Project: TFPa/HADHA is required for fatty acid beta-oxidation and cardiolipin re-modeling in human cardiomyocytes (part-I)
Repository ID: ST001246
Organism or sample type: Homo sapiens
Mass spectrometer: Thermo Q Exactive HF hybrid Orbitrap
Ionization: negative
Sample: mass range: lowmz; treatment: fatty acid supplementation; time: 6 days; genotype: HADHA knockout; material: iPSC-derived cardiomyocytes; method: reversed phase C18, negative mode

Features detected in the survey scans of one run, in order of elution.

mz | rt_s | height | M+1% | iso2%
712.529 | 340 | 1.7e5 | - | -
136.891 | 340 | 1.7e5 | - | -
832.549 | 341 | 3.6e5 | 41 | -
850.471 | 341 | 2.8e5 | - | -
851.473 | 341 | 2.5e5 | - | -
813.544 | 341 | 1.8e5 | - | -
156.980 | 341 | 1.4e5 | - | -
160.973 | 341 | 1.3e5 | - | -
142.019 | 341 | 2.7e5 | 17 | -
818.533 | 341 | 1.7e5 | - | -
294.179 | 341 | 1.6e5 | - | -
215.896 | 341 | 1.6e5 | - | -
417.322 | 341 | 1.5e5 | - | -
187.636 | 342 | 4.4e5 | - | -
765.586 | 342 | 3.9e5 | - | -
212.090 | 342 | 3.6e5 | - | -
574.498 | 342 | 3.4e5 | 19 | -
187.642 | 342 | 2.6e5 | - | -
148.886 | 342 | 2.4e5 | - | -
187.887 | 342 | 2.3e5 | - | -
754.556 | 342 | 1.7e5 | - | -
649.506 | 342 | 1.6e5 | 66 | -
145.382 | 342 | 1.4e5 | - | -
598.544 | 342 | 7.9e5 | 36 | 8
535.521 | 342 | 5.7e5 | 48 | -
852.613 | 342 | 5.4e5 | 61 | -
119.024 | 342 | 2.3e5 | - | -
585.530 | 342 | 2.3e5 | - | -
620.538 | 342 | 1.6e5 | 32 | -
601.518 | 342 | 1.6e5 | - | -
304.247 | 342 | 1.7e5 | - | -
145.051 | 342 | 1.4e5 | 43 | -
212.016 | 343 | 7.3e5 | - | -
212.129 | 343 | 7.3e5 | - | -
764.583 | 343 | 7.8e5 | - | -
584.526 | 343 | 5.8e5 | - | -
832.608 | 343 | 2.5e5 | 63 | -
441.395 | 343 | 2.3e5 | - | -
117.045 | 343 | 1.5e5 | - | -
215.899 | 344 | 1.5e5 | - | -
856.608 | 344 | 7.4e5 | 56 | 16
828.614 | 345 | 7.0e5 | 50 | -
814.599 | 345 | 1.7e5 | 76 | -
212.086 | 345 | 9.4e5 | - | -
141.000 | 346 | 5.2e5 | - | -
212.056 | 346 | 2.3e5 | - | -
212.097 | 346 | 1.7e5 | - | -
202.987 | 346 | 1.3e5 | - | -
212.065 | 346 | 8.0e5 | - | -
792.604 | 346 | 2.2e5 | - | -
159.066 | 346 | 1.8e5 | - | -
780.566 | 346 | 1.4e5 | - | -
121.028 | 347 | 1.6e5 | - | -
112.984 | 347 | 1.5e5 | - | -
591.463 | 347 | 1.2e5 | - | -
211.229 | 347 | 2.1e5 | - | -
133.051 | 347 | 1.3e5 | - | -
754.568 | 348 | 3.8e5 | - | -
896.640 | 348 | 3.0e5 | 49 | -
661.506 | 348 | 2.2e5 | 49 | -
882.625 | 348 | 1.2e5 | - | -
605.479 | 348 | 1.5e5 | - | -
144.019 | 348 | 1.5e5 | - | -
854.629 | 349 | 4.0e5 | 66 | -
782.533 | 349 | 3.6e5 | 44 | -
830.629 | 349 | 3.4e5 | 44 | -
149.132 | 349 | 2.5e5 | - | -
121.040 | 349 | 2.1e5 | - | -
178.061 | 349 | 1.6e5 | - | -
208.353 | 349 | 1.5e5 | - | -
272.096 | 349 | 1.3e5 | - | -
840.615 | 349 | 1.3e5 | 69 | -
651.533 | 349 | 1.3e5 | - | -
792.556 | 349 | 7.2e5 | 52 | -
584.526 | 349 | 4.4e5 | 30 | 14
152.635 | 349 | 2.9e5 | - | -
635.537 | 349 | 1.8e5 | - | -
690.536 | 349 | 1.4e5 | - | -
149.135 | 349 | 1.3e5 | - | -
593.372 | 350 | 2.9e5 | 57 | -
601.517 | 350 | 1.7e5 | - | -
175.137 | 350 | 1.5e5 | - | -
152.639 | 350 | 1.5e5 | - | -
134.894 | 350 | 5.9e5 | - | -
175.132 | 350 | 2.7e5 | - | -
800.456 | 350 | 2.2e5 | 72 | -
136.891 | 350 | 1.8e5 | - | -
649.506 | 351 | 1.7e5 | - | -
156.980 | 351 | 1.6e5 | - | -
850.471 | 352 | 6.1e5 | 62 | -
115.919 | 352 | 6.0e5 | - | -
738.546 | 352 | 5.0e5 | 40 | -
139.006 | 352 | 4.1e5 | - | -
832.549 | 352 | 3.8e5 | 65 | -
116.927 | 352 | 3.7e5 | - | -
1187.753 | 352 | 2.5e5 | 71 | -
730.540 | 352 | 2.4e5 | 46 | -
187.636 | 352 | 7.4e5 | 11 | -
394.263 | 352 | 4.7e5 | 33 | -
676.529 | 352 | 4.5e5 | 44 | -
